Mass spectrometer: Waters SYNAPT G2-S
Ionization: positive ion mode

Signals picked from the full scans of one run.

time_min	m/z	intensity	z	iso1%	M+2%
8.16	793.1724	7.6e3	-	-	-
8.16	653.3140	4.7e3	-	-	-
8.16	789.5742	4.2e3	-	-	-
8.16	624.3229	3.5e3	-	-	-
8.16	789.3661	3.5e3	-	-	-
8.16	239.0883	3.4e3	-	-	-
8.16	722.3728	2.4e3	-	-	-
8.16	800.3679	2.2e3	-	-	-
8.25	609.3121	7.4e3	-	-	-
8.25	492.2567	5.9e3	2	69	-
8.25	633.3179	4.2e3	-	-	-
8.25	755.3526	3.7e3	-	-	-
8.25	848.4147	2.6e3	-	-	-
8.25	770.3865	2.4e3	-	-	-
8.25	560.2865	2.3e3	-	-	-
8.25	280.0957	1.8e3	-	-	-
8.31	736.3593	8.1e3	-	-	-
8.31	729.3646	4.6e3	2	47	-
8.31	716.3305	4.4e3	-	-	-
8.31	848.7651	4.3e3	-	-	-
8.31	849.4278	3.8e3	-	-	-
8.31	694.3450	3.4e3	-	-	-
8.31	503.2500	3.3e3	-	-	-
8.31	763.3653	3.0e3	-	-	-
8.31	658.3209	2.8e3	-	-	-
8.31	721.3648	2.6e3	-	-	-
8.31	693.3450	2.5e3	-	-	-
8.31	703.3365	2.1e3	-	-	-
8.31	696.3590	2.1e3	-	-	-
8.31	717.3241	1.8e3	-	-	-
8.31	657.3046	1.8e3	-	-	-
8.31	191.9390	1.6e3	-	-	-
8.39	714.3668	3.5e3	-	-	-
8.39	626.3305	3.2e3	-	-	-
8.39	788.3756	2.6e3	-	-	-
8.39	749.3370	2.4e3	-	-	-
8.46	794.3910	4.9e3	-	-	-
8.46	607.3098	4.0e3	-	-	-
8.46	752.3874	4.0e3	-	-	-
8.46	673.3277	3.5e3	-	-	-
8.46	624.3050	3.3e3	-	-	-
8.46	800.3833	3.0e3	-	-	-
8.46	708.3629	2.9e3	-	-	-
8.46	810.4031	2.3e3	-	-	-
8.46	782.3636	2.2e3	-	-	-
8.46	697.3341	2.2e3	-	-	-
8.46	649.3390	2.1e3	-	-	-
8.46	760.3887	2.1e3	-	-	-
8.46	711.3568	2.1e3	-	-	-
8.46	843.3996	2.1e3	-	-	-
8.46	748.3393	2.0e3	-	-	-
8.46	630.3249	1.7e3	-	-	-
8.52	727.9776	7.3e3	-	-	-
8.52	727.7814	6.7e3	-	-	-
8.52	113.9638	5.2e3	-	-	-
8.52	770.3761	4.0e3	-	-	-
8.52	789.3817	3.5e3	-	-	-
8.52	808.3984	3.4e3	-	-	-
8.52	817.3979	2.9e3	-	-	-
8.52	696.3430	2.8e3	-	-	-
8.52	832.3885	2.7e3	-	-	-
8.52	700.3520	2.5e3	-	-	-
8.52	707.3330	2.5e3	-	-	-
8.52	796.3866	2.4e3	-	-	-
8.52	706.3308	2.3e3	-	-	-
8.52	687.3164	2.3e3	-	-	-
8.52	670.3224	2.2e3	-	-	-
8.52	139.9881	1.8e3	-	-	-
8.52	812.3859	1.6e3	-	-	-
8.60	784.3768	5.1e3	-	-	-
8.60	679.3103	4.0e3	-	-	-
8.60	680.3269	3.7e3	-	-	-
8.60	827.1399	3.3e3	-	-	-
8.60	827.3346	2.9e3	-	-	-
8.60	839.4054	2.9e3	-	-	-
8.60	723.3357	2.8e3	-	-	-
8.60	802.3867	2.7e3	-	-	-
8.60	804.3952	2.7e3	-	-	-
8.60	827.3763	2.4e3	-	-	-
8.60	752.3567	2.2e3	-	-	-
8.60	847.4028	2.0e3	-	-	-
8.60	840.3825	2.0e3	-	-	-
8.66	784.3923	4.6e3	1	72	95
8.66	698.3311	3.2e3	-	-	-
8.66	794.3638	3.1e3	-	-	-
8.66	714.3524	3.0e3	-	-	-
8.66	683.3392	3.0e3	-	-	-
8.66	741.3815	2.6e3	-	-	-
8.66	629.3304	2.5e3	-	-	-
8.75	785.3869	9.3e3	1	47	-
8.75	726.3319	4.2e3	-	-	-
8.75	612.3174	3.6e3	-	-	-
8.75	229.1406	3.5e3	-	-	-
8.75	753.3745	2.8e3	-	-	-
8.75	654.3103	2.6e3	-	-	-
8.75	755.3871	2.2e3	-	-	-
8.75	626.3144	1.9e3	-	-	-
8.81	826.4002	4.7e3	-	-	-
8.81	758.3554	2.2e3	-	-	-
8.81	691.3356	1.7e3	-	-	-
